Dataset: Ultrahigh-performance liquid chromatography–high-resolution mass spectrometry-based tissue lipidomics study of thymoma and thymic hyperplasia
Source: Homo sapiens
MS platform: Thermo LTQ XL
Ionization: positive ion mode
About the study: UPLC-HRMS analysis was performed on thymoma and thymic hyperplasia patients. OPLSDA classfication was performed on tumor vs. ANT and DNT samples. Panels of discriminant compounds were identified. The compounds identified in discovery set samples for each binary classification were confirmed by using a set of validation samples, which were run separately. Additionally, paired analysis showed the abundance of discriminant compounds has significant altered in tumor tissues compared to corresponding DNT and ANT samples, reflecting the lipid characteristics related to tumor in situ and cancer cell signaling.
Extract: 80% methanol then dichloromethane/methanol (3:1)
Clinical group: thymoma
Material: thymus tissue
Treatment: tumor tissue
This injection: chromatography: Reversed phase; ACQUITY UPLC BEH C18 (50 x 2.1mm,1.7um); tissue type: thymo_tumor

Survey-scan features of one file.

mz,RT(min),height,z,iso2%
539.164,6.55,5.7e3,-,-
884.611,6.56,1.1e4,-,-
704.598,6.58,4.5e4,-,-
703.500,6.58,1.7e4,-,-
703.720,6.58,1.3e4,1,-
196.803,6.58,9.3e3,-,-
908.519,6.58,5.9e3,-,-
703.507,6.60,2.8e4,-,-
703.664,6.60,2.8e4,1,-
1067.834,6.60,1.7e4,-,-
705.561,6.60,1.5e4,1,-
703.854,6.60,1.1e4,2,-
890.571,6.60,6.8e3,1,-
704.303,6.60,6.3e3,-,-
787.527,6.60,5.8e3,-,-
703.277,6.60,5.7e3,-,-
703.242,6.60,5.7e3,-,-
841.521,6.60,5.6e3,-,-
773.536,6.61,7.9e4,1,-
725.553,6.61,6.7e4,1,9
703.614,6.61,5.6e4,1,13
766.571,6.61,4.8e4,1,8
704.543,6.61,4.5e4,1,20
704.608,6.61,4.3e4,-,-
704.618,6.61,2.5e4,1,-
706.593,6.61,1.8e4,1,-
176.021,6.61,1.2e4,-,-
741.527,6.61,8.6e3,1,-
885.616,6.61,6.7e3,-,-
728.516,6.61,6.0e3,-,-
705.475,6.61,5.9e3,-,-
706.509,6.63,1.2e4,1,-
1068.339,6.63,8.0e3,-,-
703.291,6.63,7.8e3,2,-
704.388,6.63,7.8e3,3,-
703.318,6.63,7.6e3,2,-
703.900,6.63,7.4e3,2,-
703.954,6.63,5.6e3,3,-
715.549,6.64,3.7e4,2,-
175.896,6.64,2.2e4,2,-
704.522,6.64,1.8e4,1,68
607.611,6.64,1.3e4,1,-
184.073,6.64,1.2e4,-,-
176.146,6.64,1.1e4,-,-
703.304,6.64,9.6e3,2,-
705.746,6.64,8.0e3,-,-
703.875,6.64,7.8e3,2,-
703.805,6.64,7.7e3,-,-
703.819,6.64,7.5e3,2,-
703.210,6.64,7.3e3,1,-
703.967,6.64,7.2e3,3,-
703.916,6.64,7.0e3,3,-
703.325,6.64,7.0e3,2,-
703.258,6.64,6.5e3,1,-
704.717,6.64,6.4e3,-,-
1066.832,6.66,2.0e4,2,-
703.861,6.66,1.2e4,2,-
786.524,6.66,9.0e3,-,-
703.286,6.66,8.6e3,2,-
704.675,6.66,8.4e3,-,-
703.340,6.66,7.8e3,2,-
776.576,6.66,7.4e3,1,-
703.359,6.66,7.1e3,2,-
703.248,6.66,7.0e3,-,-
1068.814,6.66,6.6e3,-,-
703.891,6.66,5.6e3,3,-
703.493,6.67,3.2e4,1,12
703.652,6.67,3.1e4,1,-
703.375,6.67,1.4e4,3,-
703.736,6.67,1.3e4,1,-
704.508,6.67,1.2e4,1,74
705.607,6.67,1.1e4,1,-
888.591,6.67,1.1e4,1,-
907.513,6.67,8.8e3,-,-
775.541,6.67,7.7e3,-,-
703.333,6.67,7.2e3,2,-
703.918,6.67,7.0e3,2,-
703.933,6.67,6.6e3,2,-
704.412,6.67,6.5e3,-,-
766.538,6.69,2.3e4,1,-
703.696,6.69,1.8e4,1,23
703.680,6.69,1.8e4,-,-
703.419,6.69,1.7e4,3,-
196.792,6.69,1.5e4,-,-
685.564,6.69,1.5e4,-,-
703.405,6.69,1.2e4,3,-
704.419,6.69,7.0e3,-,-
703.311,6.69,6.9e3,-,-
703.833,6.69,6.9e3,-,-
703.882,6.69,6.8e3,3,-
704.007,6.69,6.3e3,-,-
703.974,6.69,6.1e3,2,-
717.053,6.69,6.0e3,-,-
704.640,6.71,2.1e4,1,-
703.641,6.72,2.3e4,-,-
703.464,6.72,1.7e4,1,-
703.397,6.72,8.6e3,3,-
581.559,6.74,1.2e4,-,-
748.524,6.74,1.1e4,-,-
812.539,6.75,1.4e4,1,-
185.376,6.75,8.7e3,-,-
782.627,6.77,5.5e4,-,-
196.793,6.77,2.3e4,-,-
794.730,6.77,1.1e4,-,-
732.620,6.77,9.8e3,-,-
732.495,6.77,7.5e3,-,-
623.483,6.77,6.3e3,-,-
754.063,6.77,5.7e3,-,-
782.440,6.78,3.3e4,1,22
782.473,6.78,3.1e4,-,-
782.889,6.78,1.8e4,2,-
755.051,6.78,1.7e4,2,-
782.321,6.78,1.5e4,2,-
782.186,6.78,1.2e4,-,-
784.102,6.78,9.4e3,1,-
198.679,6.78,9.0e3,-,-
782.209,6.78,8.9e3,-,-
716.565,6.78,8.9e3,-,-
797.584,6.78,7.6e3,-,-
622.481,6.78,6.0e3,-,-
1159.340,6.78,5.8e3,-,-
782.489,6.80,6.0e4,1,15
735.561,6.80,4.8e4,-,-
782.457,6.80,3.6e4,1,20
782.416,6.80,3.1e4,3,-
818.601,6.80,2.7e4,1,22
782.350,6.80,2.1e4,3,-
198.689,6.80,1.5e4,-,-
783.417,6.80,1.4e4,2,-
820.520,6.80,1.4e4,-,-
782.300,6.80,1.3e4,2,-
782.949,6.80,1.3e4,2,-
793.558,6.80,1.1e4,-,-
754.534,6.80,9.3e3,-,-
782.137,6.80,9.2e3,-,-
721.583,6.80,8.5e3,-,-
732.483,6.80,7.2e3,-,-
183.140,6.80,7.1e3,-,-
196.795,6.81,2.8e4,-,-
782.310,6.81,2.3e4,1,-
782.254,6.81,1.9e4,1,-
782.879,6.81,1.6e4,1,-
783.426,6.81,1.6e4,3,-
794.745,6.81,1.3e4,-,-
782.201,6.81,1.3e4,1,47
782.267,6.81,1.2e4,2,-
783.829,6.81,1.2e4,-,-
782.863,6.81,1.1e4,3,-
722.510,6.81,1.1e4,-,-
817.549,6.81,9.0e3,1,-
965.724,6.81,7.7e3,-,-
785.311,6.81,6.7e3,-,-
804.547,6.83,4.8e4,1,-
195.645,6.83,4.2e4,2,-
783.482,6.83,2.6e4,1,-
783.668,6.83,2.6e4,1,19
732.518,6.83,2.5e4,1,-
195.770,6.83,2.1e4,-,-
790.550,6.83,1.8e4,1,80
782.101,6.83,1.3e4,3,-
783.402,6.83,1.3e4,3,-
173.906,6.83,1.3e4,-,-
782.967,6.83,1.1e4,3,-
784.682,6.83,1.1e4,1,-
783.105,6.83,9.8e3,3,-
782.225,6.83,8.8e3,-,-
782.984,6.83,8.6e3,3,-
785.433,6.83,8.2e3,-,-
782.024,6.83,7.6e3,3,-
1194.332,6.83,7.4e3,-,-
315.344,6.83,6.9e3,-,-
776.252,6.83,6.4e3,-,-
703.498,6.83,6.3e3,-,-
717.566,6.83,6.1e3,-,-
732.471,6.83,5.7e3,-,-
783.635,6.84,6.1e4,1,-
195.895,6.84,1.9e4,-,-
785.116,6.84,1.6e4,1,-
783.724,6.84,1.4e4,-,-
782.172,6.84,1.3e4,-,-
794.057,6.84,1.3e4,-,-
732.501,6.84,1.2e4,-,-
796.580,6.84,1.2e4,-,-
782.233,6.84,9.8e3,-,-
782.159,6.84,9.4e3,-,-
783.024,6.84,8.4e3,3,-
783.123,6.84,8.2e3,-,-
783.800,6.84,7.6e3,-,-
783.952,6.84,7.3e3,2,-
782.505,6.86,7.7e4,1,15
782.642,6.86,6.6e4,1,21
782.449,6.86,3.8e4,1,-
196.802,6.86,2.7e4,-,-
808.508,6.86,1.9e4,-,-
198.684,6.86,1.8e4,-,-
783.700,6.86,1.8e4,-,-
173.794,6.86,1.3e4,-,-
782.217,6.86,1.2e4,-,-
781.572,6.86,1.0e4,2,-
870.540,6.86,9.4e3,-,-
782.124,6.86,9.2e3,1,-
788.966,6.86,7.8e3,-,-
784.961,6.86,7.1e3,2,-
785.165,6.86,6.8e3,-,-
781.869,6.86,5.9e3,-,-
782.680,6.88,4.6e4,1,-
782.398,6.88,2.5e4,3,-
782.381,6.88,2.4e4,3,-
273.493,6.88,2.0e4,-,-
782.328,6.88,1.9e4,2,-
782.811,6.88,1.8e4,1,43
783.748,6.88,1.8e4,1,41
782.292,6.88,1.8e4,1,-
782.892,6.88,1.7e4,1,-
782.824,6.88,1.4e4,-,-
782.852,6.88,1.2e4,2,-
782.275,6.88,1.2e4,2,-
782.152,6.88,9.1e3,-,-
618.071,6.88,8.2e3,-,-
783.857,6.88,8.1e3,-,-
1032.514,6.88,7.4e3,-,-
241.435,6.88,7.3e3,-,-
783.964,6.88,6.9e3,2,-
782.009,6.88,6.7e3,-,-
808.519,6.89,3.1e4,1,-
898.533,6.89,2.5e4,1,-
782.758,6.89,2.5e4,1,37
807.068,6.89,1.7e4,-,-
782.243,6.89,1.5e4,-,-
787.580,6.89,1.3e4,-,-
782.258,6.89,1.3e4,-,-
783.378,6.89,1.3e4,-,-
783.844,6.89,1.1e4,-,-
782.914,6.89,1.0e4,3,-
808.433,6.89,9.4e3,3,-
782.193,6.89,9.2e3,-,-
821.525,6.89,8.5e3,-,-
782.063,6.89,7.2e3,-,-
782.111,6.89,6.5e3,-,-
782.468,6.91,3.9e4,-,-
809.639,6.91,1.6e4,-,-
792.570,6.91,1.5e4,-,-
794.730,6.91,1.2e4,-,-
831.057,6.91,1.0e4,2,-
782.176,6.91,7.6e3,-,-
768.589,6.91,7.1e3,-,-
198.985,6.91,6.1e3,-,-
196.796,6.92,2.7e4,-,-
283.741,6.92,2.3e4,-,-
202.148,6.92,2.2e4,-,-
198.686,6.92,2.0e4,-,-
198.856,6.92,1.3e4,-,-
202.399,6.92,1.2e4,-,-
732.608,6.92,1.2e4,-,-
732.487,6.92,1.0e4,-,-
808.336,6.92,1.0e4,3,-
782.941,6.92,9.3e3,-,-
808.348,6.92,9.3e3,3,-
1195.335,6.92,7.1e3,-,-
196.717,6.92,6.0e3,-,-
196.798,6.94,2.9e4,-,-
742.572,6.94,1.4e4,-,-
809.670,6.94,1.2e4,-,-
809.474,6.94,9.3e3,-,-
822.596,6.94,8.5e3,-,-
1196.829,6.94,7.1e3,-,-
198.979,6.94,6.2e3,-,-
167.012,6.94,5.7e3,-,-
809.693,6.95,1.0e4,-,-
808.323,6.95,8.8e3,-,-
925.553,6.95,8.1e3,-,-
808.616,6.97,8.3e4,1,-
808.544,6.97,7.8e4,1,12
809.546,6.97,3.9e4,1,-
808.457,6.97,1.9e4,-,-
808.698,6.97,1.8e4,1,-
884.611,6.97,1.6e4,1,-
808.709,6.97,1.1e4,1,-
807.580,6.97,9.4e3,-,-
137.045,6.97,9.1e3,-,-
661.526,6.97,8.9e3,-,-
809.495,6.97,7.3e3,-,-
805.563,6.97,5.9e3,-,-
809.611,6.98,5.8e4,-,-
830.562,6.98,2.4e4,-,-
808.440,6.98,1.4e4,1,-
809.517,6.98,1.1e4,-,-
904.586,7.00,4.3e4,1,18
808.471,7.00,1.9e4,-,-
924.550,7.00,1.5e4,-,-
198.688,7.00,1.3e4,-,-
755.576,7.00,8.2e3,-,-
808.913,7.00,6.4e3,-,-
808.631,7.01,4.8e4,1,12
928.586,7.01,2.3e4,1,-
809.629,7.01,2.2e4,1,-
782.490,7.01,1.4e4,-,-
732.503,7.01,1.1e4,-,-
732.611,7.01,8.9e3,-,-
733.595,7.01,7.2e3,-,-
538.517,7.03,3.1e4,1,-
816.549,7.03,1.0e4,-,-
732.621,7.03,1.0e4,-,-
931.605,7.03,6.5e3,-,-
265.008,7.03,6.3e3,-,-
141.113,7.03,5.7e3,-,-
782.547,7.04,4.8e4,-,-
732.576,7.04,2.8e4,-,-
790.570,7.04,2.1e4,1,-
733.537,7.04,1.8e4,-,-
780.587,7.04,1.5e4,1,-
754.573,7.04,1.5e4,-,-
732.492,7.04,1.1e4,-,-
786.523,7.04,6.6e3,-,-
544.454,7.04,5.9e3,-,-
104.106,7.06,6.3e3,-,-
429.403,7.07,1.6e4,-,-
930.602,7.07,1.1e4,-,-
774.540,7.07,6.3e3,-,-
759.635,7.11,1.7e4,1,-
732.525,7.11,1.5e4,-,-
1198.339,7.11,7.6e3,-,-
732.535,7.12,2.4e4,-,-
184.169,7.12,1.0e4,-,-
732.592,7.12,9.5e3,-,-
781.551,7.14,2.6e4,-,-
758.252,7.14,1.1e4,-,-
758.243,7.14,1.0e4,-,-
126.054,7.14,9.3e3,-,-
1158.829,7.14,8.1e3,-,-
189.645,7.15,3.3e4,2,-
196.794,7.15,2.3e4,-,-
198.691,7.15,1.5e4,-,-
758.328,7.15,1.5e4,2,-
758.314,7.15,1.2e4,2,-
758.867,7.15,1.2e4,2,-
758.970,7.15,1.2e4,3,-
769.556,7.15,1.1e4,1,-
758.937,7.15,1.0e4,2,-
758.158,7.15,9.5e3,-,-
758.843,7.15,9.2e3,3,-
759.395,7.15,9.1e3,3,-
168.461,7.15,9.0e3,-,-
757.572,7.15,8.5e3,-,-
758.291,7.15,7.1e3,-,-
1172.323,7.15,6.1e3,-,-
759.599,7.17,7.8e4,1,34
759.617,7.17,3.6e4,1,15
784.609,7.17,2.0e4,-,-
1172.830,7.17,1.5e4,-,-
758.297,7.17,1.5e4,2,-
198.690,7.17,1.4e4,-,-
758.851,7.17,1.2e4,3,-
759.741,7.17,1.1e4,1,-
759.336,7.17,9.2e3,3,-
758.958,7.17,9.1e3,3,-
429.226,7.17,9.1e3,-,-
1173.329,7.17,8.9e3,-,-
759.803,7.17,8.6e3,-,-
758.175,7.17,8.4e3,-,-
758.985,7.17,7.9e3,3,-
759.872,7.17,7.7e3,1,-
764.673,7.17,6.7e3,-,-
622.481,7.17,6.0e3,-,-
1181.747,7.17,5.7e3,1,-
837.543,7.18,6.3e4,-,-
196.797,7.18,2.4e4,-,-
189.770,7.18,1.8e4,-,-
758.266,7.18,1.2e4,2,-
758.900,7.18,1.2e4,2,-
758.883,7.18,1.1e4,1,59
759.753,7.18,1.1e4,1,-
759.714,7.18,1.0e4,1,-
758.858,7.18,1.0e4,2,-
758.236,7.18,9.2e3,1,-
168.573,7.18,9.2e3,-,-
760.685,7.18,8.5e3,-,-
758.196,7.18,7.6e3,-,-
759.136,7.18,7.2e3,-,-
758.978,7.18,7.0e3,3,-
759.112,7.18,6.4e3,3,-
752.540,7.18,6.2e3,-,-
1158.330,7.18,5.7e3,-,-
241.444,7.18,5.6e3,-,-
758.501,7.20,7.5e4,1,17
874.534,7.20,3.2e4,1,-
758.445,7.20,3.1e4,1,-
759.650,7.20,2.4e4,-,-
758.873,7.20,1.3e4,1,34
758.185,7.20,1.1e4,-,-
794.049,7.20,1.0e4,-,-
758.892,7.20,9.8e3,-,-
758.916,7.20,9.7e3,2,-
429.233,7.20,8.8e3,-,-
758.923,7.20,8.8e3,3,-
758.944,7.20,7.8e3,3,-
759.124,7.20,7.2e3,-,-
834.555,7.20,6.0e3,-,-
761.254,7.20,5.9e3,-,-
758.635,7.21,7.8e4,1,12
